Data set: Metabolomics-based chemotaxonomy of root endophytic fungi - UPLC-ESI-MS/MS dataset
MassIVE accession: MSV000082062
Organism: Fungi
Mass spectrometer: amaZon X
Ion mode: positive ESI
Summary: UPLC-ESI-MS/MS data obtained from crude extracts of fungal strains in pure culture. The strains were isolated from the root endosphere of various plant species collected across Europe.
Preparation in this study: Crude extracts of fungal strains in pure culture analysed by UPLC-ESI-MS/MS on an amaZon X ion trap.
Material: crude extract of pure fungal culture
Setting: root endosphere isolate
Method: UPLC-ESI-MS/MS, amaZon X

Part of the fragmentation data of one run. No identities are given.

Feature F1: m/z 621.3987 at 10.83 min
(605.1725,7); (604.3108,13); (603.3494,25); (602.2415,13); (575.3937,9); (365.1837,13); (309.2002,8); (308.1234,19); (307.0925,100); (289.1842,6)

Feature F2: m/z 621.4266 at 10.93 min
(619.3596,100); (604.3593,34); (603.2465,83); (602.3458,60); (585.3003,91); (483.1107,22); (315.9011,24); (308.1549,30); (307.0956,54); (297.8428,43)

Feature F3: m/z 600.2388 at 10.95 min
(584.3881,6); (583.3645,41); (582.4406,100); (581.3821,21); (580.3381,14); (565.4855,13); (564.4420,36); (547.4768,12); (546.5382,26); (415.2036,9)

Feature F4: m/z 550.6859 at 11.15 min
(534.4660,14); (534.2344,31); (533.2695,32); (532.3276,30); (531.3719,25); (335.2685,16); (294.1095,16); (238.0450,15); (237.0421,18); (236.0615,100)

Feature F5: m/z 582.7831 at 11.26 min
(581.2535,24); (566.3756,32); (565.4388,38); (564.3994,86); (563.4371,48); (560.1058,13); (548.5035,15); (547.4721,51); (546.4402,100); (374.3596,8)

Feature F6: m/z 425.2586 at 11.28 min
(408.2741,41); (407.2840,95); (406.2225,41); (405.2607,100); (392.1512,15); (389.2191,23); (365.2142,42); (281.0976,16); (263.1528,20); (245.1014,12)

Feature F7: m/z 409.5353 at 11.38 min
(391.2484,33); (321.1907,39); (309.2000,53); (307.1689,14); (295.1607,21); (268.1210,20); (267.1504,100); (251.1738,15); (223.1560,13); (213.1213,37)

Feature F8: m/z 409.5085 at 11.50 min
(391.2717,68); (390.3139,22); (378.1367,27); (335.0873,29); (334.0980,43); (321.1798,36); (309.1831,48); (268.1745,24); (267.1411,100); (213.0730,32)

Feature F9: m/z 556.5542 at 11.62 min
(539.3389,43); (538.3225,100); (537.3846,14); (520.9685,11); (512.1167,14); (511.0700,37); (503.0335,22); (493.0254,29); (475.0796,11); (199.1065,16)

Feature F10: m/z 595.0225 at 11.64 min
(578.4400,11); (577.4258,45); (576.4458,100); (566.4647,9); (549.5134,11); (548.4772,22)

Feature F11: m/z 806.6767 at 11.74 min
(647.1909,10); (646.2427,50); (645.2708,100); (546.1902,16); (545.1885,30); (385.1599,22); (384.1906,55); (266.1592,8)

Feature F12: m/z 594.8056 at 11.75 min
(578.4382,21); (577.4518,39); (576.4426,100); (575.4031,5); (566.4934,8); (560.4841,6); (549.5319,6); (548.5312,7)

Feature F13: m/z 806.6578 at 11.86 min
(789.4301,25); (788.3715,32); (787.3412,34); (786.4828,48); (647.2621,22); (646.2154,50); (645.2467,100); (623.4505,23); (545.2093,55); (384.1629,62)

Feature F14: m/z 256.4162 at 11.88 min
(201.1918,12); (200.1801,16); (186.2322,12); (172.1562,16); (144.1581,15); (130.1190,16); (116.1291,59); (107.1182,11); (103.1409,9); (102.1114,100)

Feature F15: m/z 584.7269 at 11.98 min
(568.4567,7); (567.4677,34); (566.4732,100); (550.4500,6); (549.4742,23); (548.4776,65); (328.2599,11); (311.2394,6); (310.2747,33); (264.2852,9)

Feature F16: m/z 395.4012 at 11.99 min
(378.2395,26); (377.2855,96); (325.2206,13); (312.2142,25); (311.2120,100); (307.2199,22); (293.1721,35); (271.2078,13); (269.2115,32); (251.1697,29)

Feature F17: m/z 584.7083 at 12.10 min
(568.4383,10); (567.4753,34); (566.4725,100); (550.4415,16); (549.4191,26); (548.4669,51); (328.2648,12); (311.2716,8); (310.2633,31); (264.2651,10)

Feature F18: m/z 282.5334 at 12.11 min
(266.2794,14); (265.2391,88); (248.2088,14); (247.2283,100); (191.2017,6); (177.1528,10); (163.1688,13); (149.1635,16); (135.1755,10); (121.1608,8)

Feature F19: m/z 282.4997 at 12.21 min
(266.2053,15); (265.2317,100); (248.2128,13); (247.2292,92); (165.1634,7); (163.1267,20); (151.0545,6); (149.1072,15); (128.1207,7); (123.1593,9)

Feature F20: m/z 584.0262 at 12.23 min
(567.4608,9); (566.4487,22); (565.4556,39); (564.4578,100); (548.4872,11); (328.2779,5); (326.2728,16); (311.2408,5); (310.2815,19); (280.2763,6)

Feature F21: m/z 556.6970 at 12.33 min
(540.5044,5); (539.4222,23); (538.4807,46); (521.4517,8); (520.4976,25); (301.2697,10); (300.2906,72); (283.3118,17); (282.2903,100)

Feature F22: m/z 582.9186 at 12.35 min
(567.3616,10); (566.4590,43); (565.4228,40); (564.4326,100); (548.4753,13); (416.2009,6); (326.2988,16); (311.2443,4); (310.2827,17); (280.2505,6)

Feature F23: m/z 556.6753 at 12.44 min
(539.3699,27); (538.4806,59); (520.5646,24); (511.3651,23); (376.7061,17); (376.2038,16); (300.3000,68); (298.2974,33); (283.2122,16); (282.2862,100)

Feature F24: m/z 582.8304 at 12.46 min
(567.3290,7); (566.4676,48); (565.4677,37); (565.1039,6); (564.4756,100); (548.4879,26); (327.2930,14); (326.2732,17); (310.2473,20); (280.3127,13)

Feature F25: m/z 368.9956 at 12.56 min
(349.2184,35); (336.2089,30); (327.1062,100); (324.3356,67); (312.2648,30); (294.1813,33); (251.1469,25); (249.1781,47); (202.0218,29); (130.0998,29)

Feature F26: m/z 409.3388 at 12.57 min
(391.2716,68); (381.2531,35); (339.1846,36); (321.1965,31); (285.1380,25); (281.1384,20); (267.0920,19); (229.1718,100); (201.1685,20); (187.0992,20)

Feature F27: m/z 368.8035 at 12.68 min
(365.7413,23); (351.2672,25); (350.1723,52); (346.0876,37); (345.2699,36); (327.1153,66); (324.3416,100); (308.2717,38); (255.0391,23); (196.1155,25)

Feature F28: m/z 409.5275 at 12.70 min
(391.2808,71); (389.2851,17); (365.2646,28); (285.1612,88); (284.1652,100); (283.1957,28); (267.1831,65); (265.1630,18); (249.1646,21); (227.1553,16)

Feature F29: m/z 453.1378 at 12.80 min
(435.2525,11); (433.3145,17); (432.7749,19); (432.1456,12); (431.7524,14); (413.2281,100); (411.2315,41); (410.2745,14); (325.1397,12); (309.1884,27)

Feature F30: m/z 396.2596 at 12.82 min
(378.3745,54); (377.2147,100); (362.4409,47); (360.2449,43); (350.2512,35); (320.3226,93); (311.1983,61); (308.1784,34); (282.1465,38); (229.1750,35)
